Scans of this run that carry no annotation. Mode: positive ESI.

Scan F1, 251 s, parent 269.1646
- 86.087 (0.535)
- 109.103 (0.929)
- 113.060 (0.622)
- 121.103 (0.622)
- 123.075 (0.630)
- 131.086 (0.488)
- 133.041 (0.464)
- 135.082 (0.661)
- 147.117 (0.803)
- 153.093 (0.787)
- 167.915 (1.000)
- 170.071 (0.480)
- 175.114 (0.850)
- 180.023 (0.504)
- 209.927 (0.551)
- 225.140 (0.511)
- 229.084 (0.575)
- 253.144 (0.480)

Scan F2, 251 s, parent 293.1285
- 105.080 (0.390)
- 115.078 (0.419)
- 138.130 (0.397)
- 146.073 (0.419)
- 153.104 (0.419)
- 167.913 (0.546)
- 168.082 (0.461)
- 173.053 (0.553)
- 193.130 (0.383)
- 203.939 (0.390)
- 209.028 (0.454)
- 213.127 (0.419)
- 235.090 (1.000)
- 235.125 (0.525)
- 236.097 (0.404)
- 247.126 (0.419)
- 273.241 (0.404)
- 291.161 (0.695)

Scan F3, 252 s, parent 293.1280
- 62.896 (0.140)
- 127.012 (0.143)
- 139.006 (0.140)
- 147.036 (0.153)
- 149.962 (0.176)
- 150.976 (0.145)
- 168.920 (0.192)
- 173.960 (0.205)
- 178.921 (0.244)
- 188.034 (0.145)
- 188.078 (0.150)
- 193.086 (0.298)
- 227.938 (0.179)
- 235.093 (1.000)
- 236.100 (0.202)
- 249.105 (0.251)
- 261.134 (0.174)
- 291.157 (0.280)

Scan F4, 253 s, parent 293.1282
- 101.026 (0.404)
- 119.048 (0.426)
- 130.082 (0.440)
- 131.007 (0.411)
- 131.054 (0.397)
- 132.957 (0.440)
- 142.951 (0.454)
- 146.990 (0.397)
- 147.973 (0.404)
- 166.093 (0.404)
- 168.925 (1.000)
- 171.144 (0.411)
- 188.998 (0.475)
- 202.125 (0.404)
- 211.025 (0.411)
- 219.115 (0.440)
- 235.094 (0.738)
- 291.168 (0.610)

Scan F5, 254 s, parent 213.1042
- 105.069 (0.152)
- 109.061 (0.096)
- 109.102 (0.167)
- 111.079 (0.106)
- 114.946 (0.193)
- 125.058 (0.091)
- 130.963 (0.171)
- 131.948 (0.234)
- 132.959 (1.000)
- 133.962 (0.108)
- 140.964 (0.099)
- 142.954 (0.686)
- 147.966 (0.103)
- 150.970 (0.311)
- 153.982 (0.089)
- 157.978 (0.092)
- 187.035 (0.103)
- 211.100 (0.128)

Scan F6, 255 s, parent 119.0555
- 48.057 (0.067)
- 72.938 (0.080)
- 92.048 (0.278)
- 105.069 (0.094)
- 119.059 (1.000)

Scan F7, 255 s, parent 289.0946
- 118.041 (1.000)
- 123.080 (0.174)
- 125.096 (0.120)
- 133.106 (0.129)
- 137.969 (0.124)
- 151.078 (0.271)
- 173.045 (0.127)
- 175.044 (0.149)
- 177.047 (0.124)
- 203.105 (0.124)
- 207.987 (0.122)
- 227.182 (0.124)
- 229.168 (0.127)
- 233.204 (0.145)
- 253.149 (0.122)
- 271.177 (0.156)
- 273.110 (0.122)
- 287.188 (0.213)

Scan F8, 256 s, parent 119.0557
- 57.086 (1.000)
- 71.951 (0.666)
- 78.013 (0.576)
- 92.048 (0.636)

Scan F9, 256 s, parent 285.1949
- 112.999 (0.594)
- 118.043 (0.563)
- 120.995 (0.698)
- 122.981 (0.573)
- 131.950 (0.761)
- 137.055 (0.583)
- 137.097 (1.000)
- 139.077 (0.813)
- 147.080 (0.573)
- 159.971 (0.583)
- 175.073 (0.573)
- 177.094 (0.729)
- 225.150 (0.750)
- 229.075 (0.615)
- 231.112 (0.750)
- 240.250 (0.615)
- 245.062 (0.604)
- 283.225 (0.594)

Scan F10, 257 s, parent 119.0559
- 92.054 (0.233)
- 93.058 (0.125)
- 93.928 (0.043)
- 119.059 (1.000)

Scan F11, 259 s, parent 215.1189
- 98.972 (0.117)
- 99.026 (0.117)
- 106.859 (0.123)
- 107.080 (0.182)
- 114.947 (0.466)
- 115.946 (0.119)
- 126.030 (0.123)
- 131.950 (0.273)
- 132.958 (1.000)
- 133.073 (0.144)
- 142.952 (0.600)
- 148.972 (0.155)
- 149.960 (0.127)
- 150.969 (0.328)
- 151.972 (0.163)
- 161.033 (0.119)
- 173.962 (0.119)
- 209.083 (0.119)

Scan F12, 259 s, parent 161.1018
- 75.880 (0.088)
- 91.048 (0.122)
- 98.953 (0.080)
- 98.973 (0.143)
- 101.008 (0.096)
- 101.988 (0.082)
- 117.066 (0.118)
- 118.047 (0.096)
- 118.991 (0.088)
- 119.060 (0.306)
- 120.064 (0.171)
- 121.033 (0.114)
- 131.058 (0.243)
- 132.071 (0.227)
- 143.061 (0.096)
- 145.075 (1.000)
- 146.083 (0.555)
- 154.031 (0.104)

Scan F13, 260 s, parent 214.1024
- 91.051 (0.117)
- 103.072 (0.111)
- 111.082 (0.125)
- 112.950 (0.152)
- 114.945 (0.333)
- 121.103 (0.148)
- 131.947 (0.146)
- 132.084 (0.117)
- 132.958 (1.000)
- 142.955 (0.248)
- 146.049 (0.115)
- 149.097 (0.131)
- 150.967 (0.468)
- 155.054 (0.117)
- 158.931 (0.185)
- 170.099 (0.115)
- 174.966 (0.117)
- 191.076 (0.111)

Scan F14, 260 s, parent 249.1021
- 107.063 (0.233)
- 147.087 (0.192)
- 162.125 (0.204)
- 167.094 (0.192)
- 171.071 (0.224)
- 178.122 (0.307)
- 178.920 (0.371)
- 183.071 (0.278)
- 185.923 (0.300)
- 186.939 (0.198)
- 188.111 (0.243)
- 190.124 (0.195)
- 191.089 (0.268)
- 203.100 (0.227)
- 215.089 (0.198)
- 227.064 (0.201)
- 232.137 (0.208)
- 233.142 (1.000)

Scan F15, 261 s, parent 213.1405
- 105.068 (0.136)
- 106.076 (0.115)
- 114.949 (0.295)
- 121.094 (0.078)
- 123.081 (0.120)
- 130.966 (0.096)
- 131.952 (0.103)
- 132.959 (1.000)
- 135.075 (0.087)
- 135.117 (0.111)
- 142.954 (0.248)
- 149.965 (0.182)
- 150.968 (0.301)
- 151.114 (0.123)
- 157.079 (0.180)
- 173.963 (0.105)
- 177.091 (0.120)
- 191.975 (0.109)

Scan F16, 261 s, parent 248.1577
- 51.005 (0.146)
- 139.041 (0.197)
- 150.124 (0.311)
- 162.128 (0.144)
- 163.024 (0.215)
- 167.916 (0.194)
- 169.052 (0.162)
- 178.121 (0.297)
- 178.923 (0.222)
- 189.089 (0.243)
- 190.126 (0.263)
- 192.101 (0.446)
- 193.109 (0.307)
- 209.044 (0.158)
- 230.162 (0.146)
- 232.134 (0.325)
- 233.140 (1.000)
- 234.144 (0.162)

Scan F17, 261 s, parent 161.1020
- 90.098 (0.102)
- 98.976 (0.096)
- 106.083 (0.104)
- 107.050 (0.096)
- 111.978 (0.098)
- 117.073 (0.106)
- 119.013 (0.096)
- 119.059 (0.165)
- 119.091 (0.119)
- 120.063 (0.096)
- 130.003 (0.098)
- 132.068 (0.315)
- 145.075 (1.000)
- 146.055 (0.190)
- 146.082 (0.207)
- 147.068 (0.102)
- 149.088 (0.094)
- 159.099 (0.117)

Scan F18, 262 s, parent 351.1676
- 119.046 (0.191)
- 121.060 (0.196)
- 131.015 (0.218)
- 135.035 (0.154)
- 141.115 (0.221)
- 162.096 (0.174)
- 175.004 (0.858)
- 178.007 (0.203)
- 193.016 (1.000)
- 194.014 (0.179)
- 195.063 (0.337)
- 211.028 (0.504)
- 211.057 (0.161)
- 224.016 (0.181)
- 229.039 (0.226)
- 253.102 (0.702)
- 268.002 (0.198)
- 318.173 (0.151)

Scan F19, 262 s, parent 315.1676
- 98.974 (0.149)
- 119.051 (0.138)
- 131.014 (0.179)
- 137.057 (0.192)
- 153.050 (0.114)
- 175.007 (0.880)
- 176.016 (0.161)
- 177.129 (0.140)
- 193.018 (1.000)
- 194.022 (0.170)
- 206.061 (0.117)
- 211.028 (0.514)
- 229.038 (0.293)
- 235.164 (0.150)
- 249.067 (0.115)
- 277.067 (0.120)
- 312.059 (0.118)
- 313.192 (0.118)

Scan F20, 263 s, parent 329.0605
- 106.022 (0.158)
- 108.089 (0.160)
- 119.054 (0.181)
- 131.018 (0.315)
- 133.074 (0.160)
- 138.973 (0.147)
- 153.102 (0.147)
- 175.005 (0.752)
- 178.004 (0.168)
- 187.133 (0.142)
- 191.060 (0.142)
- 193.018 (1.000)
- 206.004 (0.238)
- 211.029 (0.620)
- 227.974 (0.145)
- 229.037 (0.411)
- 229.081 (0.240)
- 249.067 (0.165)

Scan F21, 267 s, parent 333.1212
- 98.973 (0.422)
- 105.070 (0.392)
- 119.048 (1.000)
- 129.068 (0.301)
- 153.050 (0.271)
- 163.021 (0.276)
- 163.102 (0.291)
- 175.009 (0.306)
- 185.047 (0.442)
- 193.015 (0.437)
- 195.144 (0.362)
- 199.118 (0.442)
- 206.004 (0.507)
- 211.026 (0.543)
- 218.982 (0.482)
- 263.104 (0.362)
- 264.141 (0.332)
- 271.043 (0.276)

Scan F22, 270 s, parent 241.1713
- 98.973 (1.000)
- 109.097 (0.172)
- 116.984 (0.157)
- 119.085 (0.198)
- 123.076 (0.198)
- 126.974 (0.172)
- 139.008 (0.150)
- 146.069 (0.137)
- 148.986 (0.135)
- 159.002 (0.145)
- 165.041 (0.137)
- 169.087 (0.660)
- 176.024 (0.147)
- 186.057 (0.167)
- 187.966 (0.140)
- 199.033 (0.210)
- 217.062 (0.160)
- 232.146 (0.150)

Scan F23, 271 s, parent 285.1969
- 91.052 (0.671)
- 121.103 (1.000)
- 125.018 (0.695)
- 127.995 (0.842)
- 141.129 (0.659)
- 149.137 (0.695)
- 160.989 (0.719)
- 161.135 (0.866)
- 172.977 (0.830)
- 181.076 (0.756)
- 184.055 (0.732)
- 188.004 (0.756)
- 199.027 (0.671)
- 199.131 (0.695)
- 209.120 (0.671)
- 216.181 (0.683)
- 228.109 (0.659)
- 267.112 (0.719)

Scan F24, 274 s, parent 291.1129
- 119.052 (0.459)
- 135.042 (0.290)
- 163.042 (0.353)
- 168.925 (0.304)
- 178.014 (0.387)
- 191.068 (0.454)
- 193.050 (0.314)
- 201.103 (0.396)
- 203.097 (1.000)
- 206.003 (0.445)
- 208.993 (0.367)
- 227.004 (0.295)
- 227.944 (0.536)
- 232.094 (0.425)
- 233.095 (0.333)
- 233.126 (0.338)
- 235.124 (0.425)
- 247.112 (0.290)

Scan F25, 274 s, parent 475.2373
- 105.045 (0.320)
- 151.120 (0.343)
- 181.059 (0.337)
- 218.953 (0.320)
- 228.097 (0.331)
- 235.128 (0.537)
- 245.089 (0.320)
- 250.111 (0.469)
- 264.082 (0.354)
- 271.089 (0.383)
- 282.098 (0.406)
- 291.120 (1.000)
- 291.942 (0.326)
- 300.129 (0.354)
- 301.088 (0.343)
- 311.055 (0.389)
- 409.102 (0.354)
- 454.334 (0.331)

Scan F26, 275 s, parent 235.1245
- 90.867 (0.218)
- 94.906 (0.222)
- 97.027 (0.245)
- 98.973 (0.241)
- 109.096 (0.227)
- 112.955 (0.245)
- 117.068 (0.227)
- 123.077 (0.231)
- 125.096 (0.384)
- 130.969 (0.269)
- 132.960 (1.000)
- 135.060 (0.296)
- 142.957 (0.269)
- 147.024 (0.222)
- 149.966 (0.227)
- 181.006 (0.278)
- 189.050 (0.273)
- 191.107 (0.278)

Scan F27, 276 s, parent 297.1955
- 133.106 (0.451)
- 137.020 (0.489)
- 145.030 (0.413)
- 158.934 (0.391)
- 161.070 (0.466)
- 169.091 (0.444)
- 172.126 (0.436)
- 175.007 (0.737)
- 194.118 (0.421)
- 198.977 (0.391)
- 218.065 (0.398)
- 225.074 (0.526)
- 225.143 (0.458)
- 237.108 (0.616)
- 237.142 (1.000)
- 279.160 (0.436)
- 293.003 (0.398)
- 295.154 (0.489)

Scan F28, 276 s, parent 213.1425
- 99.081 (0.193)
- 105.072 (0.146)
- 107.084 (0.301)
- 109.101 (0.211)
- 114.946 (0.362)
- 116.926 (0.148)
- 129.023 (0.197)
- 129.965 (0.118)
- 131.952 (0.238)
- 132.957 (1.000)
- 133.955 (0.122)
- 137.095 (0.640)
- 142.953 (0.545)
- 150.971 (0.388)
- 159.938 (0.124)
- 173.957 (0.185)
- 184.091 (0.238)
- 211.097 (0.171)

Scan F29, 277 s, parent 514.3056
- 66.095 (0.050)
- 129.073 (0.049)
- 197.116 (0.110)
- 201.044 (0.050)
- 215.128 (1.000)
- 216.132 (0.125)
- 235.132 (0.063)
- 253.119 (0.049)
- 259.157 (0.115)
- 275.118 (0.054)
- 291.157 (0.059)
- 297.143 (0.051)
- 303.175 (0.062)
- 335.125 (0.078)
- 347.207 (0.086)
- 355.168 (0.055)
- 456.240 (0.054)
- 479.284 (0.108)

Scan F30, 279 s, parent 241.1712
- 95.088 (0.101)
- 98.973 (0.410)
- 100.970 (0.126)
- 105.070 (0.152)
- 105.086 (0.170)
- 121.099 (0.228)
- 123.078 (1.000)
- 124.083 (0.189)
- 130.074 (0.179)
- 139.008 (0.159)
- 145.102 (0.142)
- 151.108 (0.099)
- 163.112 (0.514)
- 169.085 (0.179)
- 170.106 (0.125)
- 182.975 (0.138)
- 185.136 (0.194)
- 217.044 (0.101)

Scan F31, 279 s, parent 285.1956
- 95.080 (0.725)
- 98.977 (0.761)
- 119.083 (0.596)
- 123.079 (1.000)
- 128.079 (0.633)
- 153.031 (0.679)
- 156.960 (0.486)
- 157.102 (0.486)
- 165.028 (0.578)
- 177.039 (0.587)
- 193.135 (0.495)
- 194.118 (0.541)
- 205.128 (0.495)
- 211.060 (0.495)
- 218.015 (0.587)
- 227.088 (0.514)
- 233.123 (0.541)
- 237.108 (0.514)

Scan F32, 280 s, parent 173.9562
- 63.932 (0.119)
- 117.066 (0.109)
- 119.056 (0.125)
- 119.082 (0.107)
- 129.041 (0.113)
- 129.064 (0.101)
- 131.062 (0.527)
- 132.069 (1.000)
- 133.070 (0.165)
- 136.084 (0.128)
- 143.084 (0.144)
- 144.963 (0.107)
- 145.077 (0.165)
- 146.081 (0.105)
- 157.072 (0.185)
- 158.081 (0.307)
- 160.097 (0.156)
- 171.091 (0.107)

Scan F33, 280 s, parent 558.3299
- 133.099 (0.119)
- 141.115 (0.170)
- 197.117 (0.182)
- 209.100 (0.123)
- 215.128 (1.000)
- 216.127 (0.534)
- 219.056 (0.119)
- 221.109 (0.115)
- 259.155 (0.219)
- 275.125 (0.123)
- 281.183 (0.142)
- 283.091 (0.117)
- 291.156 (0.176)
- 300.088 (0.121)
- 303.188 (0.144)
- 331.215 (0.146)
- 367.125 (0.115)
- 379.996 (0.115)

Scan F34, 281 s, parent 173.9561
- 104.047 (0.096)
- 109.101 (0.098)
- 111.081 (0.212)
- 115.067 (0.090)
- 119.056 (0.165)
- 119.078 (0.098)
- 123.079 (0.122)
- 129.069 (0.090)
- 131.060 (0.363)
- 132.068 (1.000)
- 133.067 (0.259)
- 137.020 (0.098)
- 143.067 (0.103)
- 145.073 (0.258)
- 157.075 (0.214)
- 158.084 (0.579)
- 159.044 (0.096)
- 159.085 (0.137)

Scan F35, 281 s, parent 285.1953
- 100.039 (0.378)
- 107.083 (0.609)
- 111.082 (0.413)
- 113.054 (0.427)
- 121.072 (0.413)
- 123.080 (1.000)
- 125.098 (0.371)
- 143.082 (0.385)
- 145.104 (0.378)
- 149.089 (0.406)
- 161.136 (0.609)
- 175.126 (0.448)
- 176.074 (0.454)
- 186.052 (0.392)
- 195.033 (0.385)
- 207.139 (0.378)
- 217.161 (0.385)
- 233.107 (0.385)

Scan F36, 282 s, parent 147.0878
- 92.045 (0.148)
- 104.014 (0.112)
- 105.074 (0.096)
- 111.986 (0.139)
- 119.008 (0.115)
- 119.059 (0.320)
- 121.964 (0.148)
- 123.005 (0.126)
- 125.000 (0.126)
- 126.964 (0.120)
- 127.054 (0.120)
- 128.072 (0.101)
- 129.039 (0.101)
- 130.064 (0.104)
- 131.059 (0.363)
- 132.067 (1.000)
- 133.073 (0.139)
- 147.090 (0.527)

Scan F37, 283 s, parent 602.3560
- 155.114 (0.163)
- 171.112 (0.150)
- 177.102 (0.160)
- 209.042 (0.140)
- 215.128 (1.000)
- 219.096 (0.208)
- 220.105 (0.138)
- 226.066 (0.168)
- 237.123 (0.143)
- 240.109 (0.170)
- 259.153 (0.316)
- 273.097 (0.216)
- 288.125 (0.138)
- 303.178 (0.529)
- 307.160 (0.183)
- 347.198 (0.271)
- 503.189 (0.145)
- 521.196 (0.175)

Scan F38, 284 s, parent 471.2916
- 102.089 (1.000)
- 123.117 (0.203)
- 156.900 (0.173)
- 184.169 (0.283)
- 184.196 (0.234)
- 187.014 (0.198)
- 203.119 (0.179)
- 215.054 (0.168)
- 219.094 (0.289)
- 221.073 (0.201)
- 225.077 (0.201)
- 227.122 (0.168)
- 235.060 (0.173)
- 240.078 (0.212)
- 249.103 (0.387)
- 299.114 (0.179)
- 424.306 (0.234)
- 452.848 (0.184)

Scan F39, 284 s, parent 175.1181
- 94.063 (0.145)
- 98.978 (0.222)
- 108.121 (0.147)
- 111.980 (0.150)
- 112.923 (0.134)
- 124.082 (0.134)
- 131.061 (0.424)
- 132.067 (1.000)
- 133.077 (0.145)
- 139.001 (0.134)
- 140.980 (0.160)
- 144.006 (0.186)
- 145.070 (0.209)
- 153.019 (0.222)
- 158.084 (0.419)
- 161.062 (0.134)
- 173.105 (0.160)
- 173.155 (0.176)

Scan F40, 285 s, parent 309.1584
- 98.037 (0.301)
- 111.046 (0.175)
- 124.045 (0.239)
- 153.021 (0.242)
- 153.051 (0.234)
- 155.047 (0.175)
- 181.088 (0.231)
- 193.077 (0.222)
- 195.062 (0.403)
- 203.105 (0.284)
- 210.088 (0.437)
- 211.095 (0.284)
- 213.077 (0.330)
- 231.083 (0.245)
- 239.092 (0.208)
- 251.126 (0.504)
- 253.104 (1.000)
- 254.106 (0.222)

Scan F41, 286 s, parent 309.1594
- 109.103 (0.090)
- 123.079 (0.087)
- 124.048 (0.084)
- 131.010 (0.084)
- 153.047 (0.119)
- 167.917 (0.087)
- 177.026 (0.086)
- 181.080 (0.292)
- 183.064 (0.221)
- 185.036 (0.087)
- 195.063 (0.351)
- 210.087 (0.179)
- 210.136 (0.090)
- 211.093 (0.189)
- 251.127 (0.354)
- 252.135 (0.189)
- 253.104 (1.000)
- 254.107 (0.199)

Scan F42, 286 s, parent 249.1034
- 106.898 (0.092)
- 111.000 (0.096)
- 111.079 (0.099)
- 123.077 (0.149)
- 127.074 (0.103)
- 135.081 (0.156)
- 147.116 (0.091)
- 149.106 (0.104)
- 151.113 (0.097)
- 167.043 (0.106)
- 167.914 (0.094)
- 171.086 (0.108)
- 177.087 (0.097)
- 181.073 (0.096)
- 185.922 (0.116)
- 203.073 (0.094)
- 203.104 (1.000)
- 204.105 (0.164)

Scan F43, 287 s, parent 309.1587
- 135.085 (0.377)
- 136.081 (0.383)
- 144.867 (0.445)
- 148.034 (0.459)
- 153.055 (0.418)
- 181.083 (0.527)
- 192.086 (0.397)
- 193.002 (0.390)
- 196.165 (0.370)
- 198.004 (0.418)
- 209.033 (0.452)
- 210.081 (0.582)
- 227.134 (0.404)
- 252.138 (0.445)
- 253.107 (1.000)
- 255.156 (0.445)
- 269.032 (0.390)
- 307.156 (0.425)

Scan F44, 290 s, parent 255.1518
- 91.052 (0.380)
- 107.085 (0.262)
- 115.054 (0.606)
- 129.071 (0.231)
- 131.048 (0.339)
- 131.084 (0.237)
- 132.958 (0.485)
- 137.097 (0.278)
- 138.100 (0.229)
- 141.068 (0.333)
- 144.057 (1.000)
- 144.089 (0.231)
- 159.079 (0.560)
- 159.118 (0.266)
- 173.968 (0.346)
- 181.090 (0.272)
- 195.106 (0.247)
- 219.139 (0.474)

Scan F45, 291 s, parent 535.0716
- 136.007 (0.096)
- 186.978 (0.103)
- 198.041 (0.111)
- 203.927 (0.101)
- 211.074 (0.101)
- 241.074 (0.099)
- 249.159 (0.103)
- 279.040 (1.000)
- 279.122 (0.161)
- 279.156 (0.147)
- 279.197 (0.144)
- 280.044 (0.234)
- 280.161 (0.115)
- 281.054 (0.096)
- 281.113 (0.108)
- 281.173 (0.169)
- 293.133 (0.103)
- 320.034 (0.101)

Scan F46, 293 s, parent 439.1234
- 119.098 (0.593)
- 136.929 (0.604)
- 141.020 (0.659)
- 141.118 (0.659)
- 170.084 (0.791)
- 175.105 (0.604)
- 189.022 (1.000)
- 189.056 (0.604)
- 197.113 (0.692)
- 238.058 (1.000)
- 251.078 (0.637)
- 269.131 (0.604)
- 287.002 (0.736)
- 328.045 (0.604)
- 345.181 (0.626)
- 350.168 (0.791)
- 357.115 (0.714)
- 437.235 (0.626)

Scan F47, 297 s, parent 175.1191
- 87.936 (0.140)
- 95.045 (0.137)
- 98.976 (0.290)
- 109.107 (0.143)
- 116.064 (0.216)
- 118.848 (0.152)
- 119.062 (0.158)
- 130.999 (0.155)
- 131.059 (0.254)
- 131.089 (0.272)
- 132.066 (1.000)
- 132.093 (0.167)
- 145.074 (0.757)
- 149.019 (0.161)
- 157.073 (0.257)
- 158.080 (0.333)
- 158.107 (0.281)
- 173.110 (0.290)

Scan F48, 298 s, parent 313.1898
- 105.066 (0.516)
- 132.065 (0.338)
- 140.002 (0.369)
- 141.999 (0.357)
- 155.039 (0.382)
- 165.087 (0.350)
- 169.977 (0.369)
- 179.111 (0.408)
- 183.061 (0.484)
- 203.059 (0.440)
- 209.934 (0.369)
- 217.126 (0.363)
- 229.059 (0.357)
- 232.076 (0.344)
- 241.040 (0.389)
- 271.152 (1.000)
- 272.155 (0.350)
- 297.139 (0.350)

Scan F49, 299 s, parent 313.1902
- 103.055 (0.314)
- 112.088 (0.331)
- 115.055 (0.337)
- 123.080 (0.419)
- 129.052 (0.320)
- 130.964 (0.337)
- 131.085 (0.320)
- 141.115 (0.761)
- 142.980 (0.378)
- 154.061 (0.331)
- 189.088 (0.366)
- 196.000 (0.314)
- 203.022 (0.308)
- 221.047 (0.314)
- 271.153 (1.000)
- 272.052 (0.314)
- 273.152 (0.413)
- 277.114 (0.320)

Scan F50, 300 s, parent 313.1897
- 111.092 (0.411)
- 121.065 (0.442)
- 121.094 (0.411)
- 123.091 (0.426)
- 123.113 (0.434)
- 147.029 (0.411)
- 147.118 (0.426)
- 149.060 (0.434)
- 150.049 (0.473)
- 151.074 (0.403)
- 155.984 (0.434)
- 156.076 (0.473)
- 159.117 (0.434)
- 188.018 (0.403)
- 231.098 (0.465)
- 271.151 (1.000)
- 275.113 (0.559)
- 311.186 (0.768)

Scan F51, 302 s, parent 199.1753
- 73.921 (0.158)
- 98.975 (1.000)
- 104.998 (0.141)
- 107.017 (0.158)
- 116.970 (0.143)
- 116.989 (0.128)
- 117.006 (0.126)
- 122.949 (0.151)
- 127.018 (0.143)
- 129.023 (0.128)
- 130.998 (0.123)
- 135.085 (0.126)
- 140.958 (0.136)
- 142.953 (0.133)
- 156.974 (0.121)
- 157.972 (0.128)
- 158.974 (0.224)
- 170.112 (0.121)

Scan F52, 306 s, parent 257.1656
- 98.096 (0.107)
- 98.974 (0.250)
- 107.085 (0.158)
- 114.946 (0.308)
- 116.063 (0.109)
- 116.984 (0.215)
- 119.085 (0.149)
- 131.013 (0.133)
- 132.959 (1.000)
- 133.958 (0.276)
- 142.121 (0.186)
- 142.953 (0.394)
- 150.968 (0.254)
- 158.014 (0.134)
- 158.933 (0.109)
- 167.981 (0.110)
- 173.957 (0.142)
- 191.970 (0.171)

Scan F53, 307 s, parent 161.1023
- 92.047 (0.078)
- 98.978 (0.071)
- 102.995 (0.074)
- 107.051 (0.102)
- 112.990 (0.091)
- 113.058 (0.101)
- 118.054 (0.069)
- 119.057 (0.063)
- 120.065 (0.084)
- 131.064 (0.111)
- 132.067 (0.150)
- 133.059 (0.051)
- 137.031 (0.069)
- 138.980 (0.073)
- 145.077 (1.000)
- 145.103 (0.114)
- 146.081 (0.375)
- 147.085 (0.056)

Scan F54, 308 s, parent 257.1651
- 98.974 (0.447)
- 111.081 (0.154)
- 121.099 (0.140)
- 132.957 (1.000)
- 133.964 (0.238)
- 135.083 (0.133)
- 141.052 (0.131)
- 141.073 (0.131)
- 142.954 (0.580)
- 149.069 (0.135)
- 150.969 (0.294)
- 158.090 (0.164)
- 158.996 (0.216)
- 160.973 (0.150)
- 173.960 (0.233)
- 177.029 (0.228)
- 191.974 (0.304)
- 236.071 (0.138)

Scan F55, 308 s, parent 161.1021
- 92.050 (0.108)
- 101.094 (0.097)
- 102.944 (0.099)
- 104.010 (0.112)
- 111.986 (0.108)
- 113.039 (0.101)
- 119.057 (0.179)
- 131.064 (0.122)
- 132.070 (0.223)
- 133.026 (0.095)
- 133.071 (0.095)
- 143.861 (0.124)
- 145.076 (1.000)
- 145.166 (0.097)
- 146.083 (0.452)
- 147.082 (0.158)
- 151.010 (0.099)
- 153.023 (0.099)

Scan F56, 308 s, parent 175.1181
- 94.067 (0.130)
- 98.974 (0.377)
- 99.978 (0.197)
- 116.076 (0.130)
- 122.932 (0.130)
- 123.126 (0.151)
- 131.060 (0.261)
- 132.066 (1.000)
- 132.956 (0.144)
- 133.074 (0.204)
- 145.069 (0.130)
- 145.084 (0.167)
- 156.074 (0.132)
- 157.075 (0.220)
- 158.082 (0.236)
- 159.088 (0.155)
- 163.046 (0.245)
- 173.105 (0.213)

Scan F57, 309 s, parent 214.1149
- 112.959 (0.107)
- 114.948 (0.243)
- 117.959 (0.115)
- 130.962 (0.264)
- 131.947 (0.136)
- 132.957 (1.000)
- 133.959 (0.332)
- 137.096 (0.206)
- 142.954 (0.577)
- 148.969 (0.115)
- 149.961 (0.196)
- 150.967 (0.122)
- 154.025 (0.111)
- 154.896 (0.118)
- 156.810 (0.122)
- 173.954 (0.109)
- 185.090 (0.113)
- 191.971 (0.115)

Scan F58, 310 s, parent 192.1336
- 91.053 (0.315)
- 92.056 (0.024)
- 98.972 (0.033)
- 100.004 (0.023)
- 118.063 (0.072)
- 119.048 (1.000)
- 120.050 (0.139)
- 132.957 (0.058)
- 142.953 (0.028)
- 145.104 (0.024)
- 148.077 (0.032)
- 159.084 (0.023)
- 160.079 (0.025)
- 160.991 (0.033)
- 162.057 (0.026)
- 176.071 (0.043)
- 177.077 (0.076)
- 181.070 (0.031)

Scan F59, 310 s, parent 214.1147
- 106.079 (0.116)
- 111.989 (0.112)
- 113.952 (0.112)
- 114.945 (0.356)
- 116.928 (0.299)
- 119.009 (0.110)
- 129.071 (0.114)
- 130.964 (0.119)
- 131.946 (0.268)
- 132.957 (1.000)
- 140.955 (0.145)
- 141.046 (0.163)
- 142.954 (0.371)
- 148.967 (0.138)
- 150.969 (0.499)
- 173.963 (0.180)
- 174.106 (0.112)
- 197.174 (0.121)

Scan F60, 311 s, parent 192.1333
- 91.052 (0.280)
- 103.029 (0.055)
- 107.070 (0.053)
- 114.947 (0.119)
- 119.048 (1.000)
- 120.051 (0.137)
- 123.012 (0.058)
- 130.963 (0.061)
- 132.956 (0.170)
- 134.062 (0.054)
- 148.080 (0.055)
- 150.089 (0.075)
- 162.060 (0.060)
- 171.091 (0.053)
- 173.962 (0.054)
- 177.079 (0.142)
- 179.106 (0.058)
- 192.137 (0.129)

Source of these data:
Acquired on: impact
Material: sea spray aerosol
Method: injection 10 uL
Extract: aerosol headspace collection
Study: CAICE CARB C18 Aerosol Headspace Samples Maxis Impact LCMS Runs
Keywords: CAICE
